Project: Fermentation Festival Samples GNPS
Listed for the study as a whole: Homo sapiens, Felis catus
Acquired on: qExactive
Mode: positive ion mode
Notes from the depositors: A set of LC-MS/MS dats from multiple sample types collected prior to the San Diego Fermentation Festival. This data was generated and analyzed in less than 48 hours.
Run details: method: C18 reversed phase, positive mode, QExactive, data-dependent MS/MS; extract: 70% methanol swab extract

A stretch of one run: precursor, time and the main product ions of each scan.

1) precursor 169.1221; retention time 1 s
# m/z (Th)	Relative
107.086	1.000
151.112	0.476
109.101	0.226
123.117	0.179
169.122	0.124
133.101	0.072
109.065	0.048
123.080	0.040
105.070	0.033

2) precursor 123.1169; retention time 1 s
# m/z (Th)	Relative
123.117	1.000
105.034	0.313
121.101	0.024
108.057	0.023

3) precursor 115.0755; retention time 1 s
# m/z (Th)	Relative
115.076	1.000
115.095	0.410
115.039	0.178
115.112	0.056

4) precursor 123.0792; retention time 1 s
# m/z (Th)	Relative
105.034	1.000
123.080	0.973
108.058	0.092
121.101	0.090

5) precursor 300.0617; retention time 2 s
# m/z (Th)	Relative
300.062	1.000
286.030	0.104
129.117	0.029
282.050	0.029
158.971	0.024

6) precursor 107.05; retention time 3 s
# m/z (Th)	Relative
107.049	1.000
105.070	0.763
105.045	0.150

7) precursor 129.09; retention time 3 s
# m/z (Th)	Relative
111.081	1.000
129.091	0.710
111.117	0.196
101.060	0.177
111.044	0.092

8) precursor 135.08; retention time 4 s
# m/z (Th)	Relative
107.086	1.000
135.080	0.226
107.049	0.165
119.085	0.086
105.070	0.083
109.065	0.062
117.070	0.041

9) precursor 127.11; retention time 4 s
# m/z (Th)	Relative
109.101	1.000
109.065	0.374
127.112	0.292
109.029	0.094

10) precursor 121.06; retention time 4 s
# m/z (Th)	Relative
105.070	1.000
103.055	0.427
119.085	0.217
105.045	0.102

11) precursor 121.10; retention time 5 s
# m/z (Th)	Relative
121.101	1.000
105.070	0.624
103.055	0.336
119.086	0.069
105.045	0.052

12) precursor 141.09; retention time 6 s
# m/z (Th)	Relative
123.117	1.000
123.081	0.485
141.091	0.474
113.060	0.063
